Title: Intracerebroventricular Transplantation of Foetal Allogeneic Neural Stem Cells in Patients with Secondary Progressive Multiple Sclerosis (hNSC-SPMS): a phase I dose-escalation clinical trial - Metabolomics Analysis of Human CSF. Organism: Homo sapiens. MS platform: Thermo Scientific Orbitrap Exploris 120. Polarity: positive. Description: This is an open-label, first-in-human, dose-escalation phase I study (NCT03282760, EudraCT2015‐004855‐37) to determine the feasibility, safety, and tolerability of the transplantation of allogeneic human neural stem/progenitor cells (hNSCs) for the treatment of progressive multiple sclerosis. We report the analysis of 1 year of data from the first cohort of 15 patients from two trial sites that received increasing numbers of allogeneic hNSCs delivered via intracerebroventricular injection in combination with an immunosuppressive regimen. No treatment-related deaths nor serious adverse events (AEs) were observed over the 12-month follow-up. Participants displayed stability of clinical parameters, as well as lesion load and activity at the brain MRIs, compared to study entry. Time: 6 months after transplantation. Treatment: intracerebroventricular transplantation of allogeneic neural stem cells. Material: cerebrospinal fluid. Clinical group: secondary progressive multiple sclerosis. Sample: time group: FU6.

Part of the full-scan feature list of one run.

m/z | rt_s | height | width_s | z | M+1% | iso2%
383.204 | 177 | 7.3e4 | 4 | - | - | -
460.301 | 177 | 6.8e4 | 1 | - | - | -
880.827 | 177 | 4.3e4 | 4 | - | - | -
123.964 | 177 | 3.5e5 | 4 | - | - | -
247.167 | 177 | 2.8e5 | 7 | 1 | 16 | -
480.157 | 177 | 2.1e5 | 8 | - | - | -
111.020 | 177 | 1.6e5 | 17 | - | - | -
912.198 | 177 | 1.5e5 | 5 | 1 | 78 | 63
217.105 | 177 | 6.6e4 | 22 | - | - | -
581.114 | 177 | 6.5e4 | 2 | - | - | -
413.091 | 177 | 4.9e4 | 4 | - | - | -
109.522 | 177 | 4.1e4 | 6 | - | - | -
782.189 | 177 | 2.2e5 | 3 | - | - | -
135.003 | 177 | 1.6e5 | 7 | - | - | -
378.334 | 177 | 1.0e5 | 3 | 1 | 35 | -
578.103 | 177 | 4.4e4 | 2 | - | - | -
490.870 | 177 | 4.0e4 | 8 | - | - | -
124.087 | 178 | 5.9e5 | 1 | - | - | -
83.060 | 178 | 5.3e5 | 1 | - | - | -
87.092 | 178 | 3.6e5 | 1 | - | - | -
781.188 | 178 | 2.6e5 | 4 | - | - | -
871.181 | 178 | 1.6e5 | 2 | 1 | 68 | 56
101.071 | 178 | 1.4e5 | 2 | - | - | -
101.108 | 178 | 7.5e4 | 7 | - | - | -
153.113 | 178 | 7.1e4 | 2 | - | - | -
427.221 | 178 | 5.6e4 | 7 | - | - | -
633.455 | 178 | 5.3e4 | 3 | - | - | -
474.940 | 178 | 5.2e4 | 5 | - | - | -
167.129 | 178 | 4.4e4 | 2 | - | - | -
271.227 | 178 | 4.2e4 | 7 | - | - | -
376.319 | 178 | 3.5e5 | 3 | 1 | 23 | -
575.106 | 178 | 1.7e5 | 6 | 1 | 47 | 39
840.158 | 178 | 1.4e5 | 2 | 1 | 77 | -
354.337 | 178 | 1.2e5 | 3 | - | - | -
776.232 | 178 | 1.1e5 | 4 | 1 | 74 | 64
721.185 | 178 | 5.6e4 | 6 | - | - | -
82.053 | 178 | 5.0e4 | 2 | - | - | -
105.954 | 178 | 1.3e5 | 6 | - | - | -
100.112 | 178 | 6.6e4 | 11 | - | - | -
110.522 | 178 | 4.8e4 | 4 | - | - | -
705.213 | 178 | 4.3e4 | 2 | - | - | -
707.170 | 178 | 5.9e5 | 7 | 1 | 63 | -
145.986 | 178 | 5.3e5 | 19 | - | - | -
121.966 | 178 | 4.9e5 | 19 | - | - | -
614.143 | 178 | 3.6e5 | 1 | 1 | 46 | 32
118.086 | 178 | 1.8e5 | 21 | - | - | -
488.109 | 178 | 1.4e5 | 8 | - | - | -
783.187 | 178 | 1.2e5 | 4 | 1 | 58 | -
597.117 | 178 | 1.0e5 | 1 | 1 | 56 | 26
363.930 | 178 | 9.7e4 | 9 | - | - | -
744.853 | 178 | 9.3e4 | 7 | - | - | -
145.979 | 178 | 9.2e4 | 22 | - | - | -
797.204 | 178 | 8.2e4 | 4 | 1 | 35 | -
141.959 | 178 | 4.5e4 | 5 | - | - | -
540.890 | 179 | 3.0e5 | 7 | - | - | -
103.956 | 179 | 3.0e5 | 5 | - | - | -
589.429 | 179 | 1.4e5 | 2 | 1 | 44 | -
270.978 | 179 | 1.3e5 | 7 | - | - | -
431.917 | 179 | 1.1e5 | 9 | - | - | -
687.167 | 179 | 1.0e5 | 2 | 1 | 67 | 61
802.160 | 179 | 9.5e4 | 3 | - | - | -
218.920 | 179 | 9.3e4 | 9 | - | - | -
584.474 | 179 | 7.4e4 | 2 | 1 | 45 | -
105.043 | 179 | 6.6e4 | 6 | - | - | -
431.068 | 179 | 4.7e4 | 2 | - | - | -
304.894 | 179 | 4.3e4 | 6 | - | - | -
355.340 | 179 | 4.1e4 | 3 | - | - | -
69.045 | 179 | 1.5e5 | 6 | - | - | -
223.988 | 179 | 4.3e4 | 8 | - | - | -
795.205 | 179 | 1.4e5 | 5 | 1 | 78 | -
294.939 | 180 | 7.4e5 | 9 | 1 | 5 | -
545.403 | 180 | 2.2e5 | 4 | 1 | 31 | -
794.207 | 180 | 1.4e5 | 3 | - | - | -
352.898 | 180 | 1.2e5 | 9 | - | - | -
125.071 | 180 | 5.5e4 | 6 | - | - | -
597.202 | 180 | 5.0e4 | 2 | 1 | 52 | -
536.166 | 180 | 4.6e4 | 5 | - | - | -
113.071 | 180 | 7.1e5 | 1 | - | - | -
83.060 | 180 | 4.5e5 | 1 | - | - | -
429.089 | 180 | 3.4e5 | 2 | 1 | 28 | 19
799.162 | 180 | 3.1e5 | 4 | 1 | 68 | 56
163.098 | 180 | 1.5e5 | 1 | - | - | -
540.448 | 180 | 1.1e5 | 4 | 1 | 38 | -
357.049 | 180 | 8.2e4 | 1 | - | - | -
112.018 | 180 | 6.2e4 | 7 | - | - | -
100.076 | 180 | 6.0e4 | 22 | - | - | -
127.087 | 180 | 5.9e4 | 5 | - | - | -
636.149 | 180 | 4.9e4 | 5 | - | - | -
108.068 | 180 | 4.8e4 | 4 | - | - | -
176.106 | 180 | 4.6e4 | 2 | - | - | -
119.086 | 180 | 4.4e4 | 5 | - | - | -
447.100 | 180 | 2.7e5 | 2 | 1 | 33 | 20
725.123 | 180 | 1.8e5 | 2 | - | - | -
731.131 | 180 | 1.6e5 | 2 | 1 | 65 | 41
726.123 | 180 | 1.5e5 | 2 | 1 | 69 | -
733.225 | 180 | 8.9e4 | 2 | 1 | 74 | -
481.157 | 180 | 7.3e4 | 8 | - | - | -
321.315 | 180 | 5.0e4 | 2 | - | - | -
501.376 | 180 | 4.3e5 | 4 | - | - | -
256.264 | 180 | 3.2e5 | 2 | 1 | 17 | -
496.421 | 180 | 1.5e5 | 3 | 1 | 27 | -
158.096 | 180 | 9.1e4 | 22 | - | - | -
88.076 | 180 | 7.0e4 | 6 | - | - | -
630.193 | 180 | 4.2e4 | 6 | - | - | -
229.141 | 181 | 5.5e4 | 19 | - | - | -
123.964 | 181 | 3.0e5 | 15 | - | - | -
608.877 | 181 | 2.9e5 | 7 | - | - | -
472.902 | 181 | 2.4e5 | 7 | - | - | -
559.273 | 181 | 4.4e4 | 1 | - | - | -
80.050 | 181 | 6.6e5 | 22 | - | - | -
147.984 | 181 | 2.6e5 | 22 | - | - | -
452.395 | 181 | 1.2e5 | 2 | 1 | 26 | -
228.956 | 181 | 7.2e4 | 9 | - | - | -
147.977 | 181 | 4.7e4 | 7 | - | - | -
110.522 | 181 | 4.7e4 | 3 | - | - | -
705.212 | 181 | 4.6e4 | 2 | - | - | -
354.895 | 181 | 4.2e4 | 8 | - | - | -
403.233 | 181 | 4.6e5 | 23 | 1 | 21 | -
619.099 | 181 | 3.8e5 | 2 | 1 | 58 | 28
797.183 | 181 | 3.3e5 | 2 | 1 | 61 | 43
216.923 | 181 | 3.0e5 | 9 | - | - | -
103.956 | 181 | 2.3e5 | 7 | - | - | -
635.149 | 181 | 9.8e4 | 7 | - | - | -
499.905 | 181 | 6.9e4 | 8 | - | - | -
329.160 | 181 | 6.5e4 | 12 | - | - | -
245.226 | 181 | 4.1e4 | 1 | - | - | -
83.060 | 182 | 4.1e5 | 1 | - | - | -
87.092 | 182 | 2.7e5 | 2 | - | - | -
408.368 | 182 | 2.1e5 | 2 | 1 | 21 | -
775.157 | 182 | 1.9e5 | 3 | 1 | 58 | 44
101.071 | 182 | 1.4e5 | 1 | - | - | -
685.188 | 182 | 1.3e5 | 4 | 1 | 67 | 49
153.113 | 182 | 8.9e4 | 2 | - | - | -
792.228 | 182 | 7.7e4 | 3 | 1 | 70 | 48
710.168 | 182 | 7.7e4 | 2 | - | - | -
723.361 | 182 | 5.3e4 | 7 | 1 | 55 | -
165.113 | 182 | 4.9e4 | 7 | - | - | -
677.481 | 182 | 4.5e4 | 2 | - | - | -
155.129 | 182 | 4.3e4 | 2 | - | - | -
95.061 | 182 | 4.2e4 | 3 | - | - | -
282.279 | 182 | 2.2e5 | 2 | 1 | 20 | -
455.335 | 182 | 1.6e5 | 2 | 1 | 29 | -
695.097 | 182 | 1.1e5 | 2 | 1 | 45 | -
369.298 | 183 | 6.1e5 | 2 | 1 | 22 | -
163.098 | 183 | 8.0e4 | 2 | - | - | -
364.342 | 183 | 7.1e4 | 2 | - | - | -
690.141 | 183 | 4.4e4 | 2 | - | - | -
502.380 | 183 | 1.0e5 | 4 | - | - | -
633.455 | 183 | 6.4e4 | 2 | 1 | 45 | -
725.099 | 183 | 4.4e5 | 2 | 1 | 56 | 36
639.101 | 183 | 1.6e5 | 2 | 1 | 62 | 33
579.106 | 183 | 1.5e5 | 4 | 1 | 53 | 30
475.004 | 183 | 8.7e4 | 2 | 1 | 29 | 22
567.061 | 183 | 6.1e4 | 2 | 1 | 52 | 33
793.086 | 183 | 6.1e4 | 2 | 1 | 55 | 45
375.064 | 183 | 5.5e4 | 2 | - | - | -
929.061 | 183 | 5.4e4 | 2 | 1 | 75 | -
114.074 | 183 | 6.3e5 | 2 | 1 | 6 | 4
523.098 | 183 | 5.3e5 | 2 | 1 | 42 | 26
613.148 | 183 | 1.3e5 | 2 | - | - | -
861.074 | 183 | 1.1e5 | 2 | 1 | 62 | 46
563.075 | 183 | 9.5e4 | 2 | 1 | 47 | 21
618.153 | 183 | 8.3e4 | 2 | 1 | 55 | -
546.114 | 183 | 7.3e4 | 2 | 1 | 43 | 31
845.113 | 184 | 2.3e5 | 4 | 1 | 68 | 59
589.429 | 184 | 1.0e5 | 2 | - | - | -
507.066 | 184 | 4.9e4 | 2 | - | - | -
711.128 | 184 | 4.2e5 | 1 | 1 | 56 | 46
840.158 | 184 | 1.4e5 | 4 | 1 | 75 | 63
764.160 | 184 | 1.4e5 | 2 | 1 | 70 | 47
706.173 | 184 | 1.4e5 | 2 | - | - | -
573.147 | 184 | 9.4e4 | 2 | - | - | -
788.617 | 184 | 4.3e4 | 8 | - | - | -
729.122 | 184 | 4.2e4 | 2 | - | - | -
130.159 | 184 | 1.3e5 | 22 | - | - | -
769.115 | 184 | 8.8e4 | 2 | 1 | 66 | 52
568.192 | 184 | 7.8e4 | 1 | 1 | 25 | -
671.221 | 184 | 5.8e4 | 1 | - | - | -
859.164 | 184 | 5.3e4 | 6 | - | - | -
727.143 | 184 | 9.3e4 | 3 | 1 | 66 | -
171.149 | 184 | 7.5e4 | 19 | - | - | -
672.221 | 184 | 5.9e4 | 1 | - | - | -
812.617 | 184 | 4.4e4 | 6 | 1 | 41 | -
545.403 | 185 | 1.2e5 | 2 | 1 | 32 | -
540.447 | 185 | 6.5e4 | 1 | 1 | 42 | -
906.081 | 185 | 4.8e4 | 2 | 1 | 83 | -
745.154 | 185 | 3.3e5 | 3 | 1 | 62 | 43
102.128 | 185 | 2.8e5 | 22 | - | - | -
83.060 | 185 | 2.4e5 | 1 | - | - | -
835.124 | 185 | 1.6e5 | 2 | 1 | 61 | 54
763.181 | 185 | 8.0e4 | 2 | 1 | 53 | 31
101.071 | 185 | 7.6e4 | 1 | - | - | -
767.136 | 185 | 5.1e4 | 2 | 1 | 51 | 38
905.080 | 185 | 4.5e4 | 2 | - | - | -
794.207 | 185 | 2.1e5 | 3 | 1 | 80 | 61
762.181 | 185 | 9.9e4 | 3 | - | - | -
799.163 | 186 | 4.7e5 | 3 | 1 | 65 | 54
783.167 | 186 | 3.9e5 | 3 | 1 | 67 | 51
778.212 | 186 | 1.2e5 | 3 | 1 | 67 | 58
364.342 | 186 | 8.5e4 | 2 | - | - | -
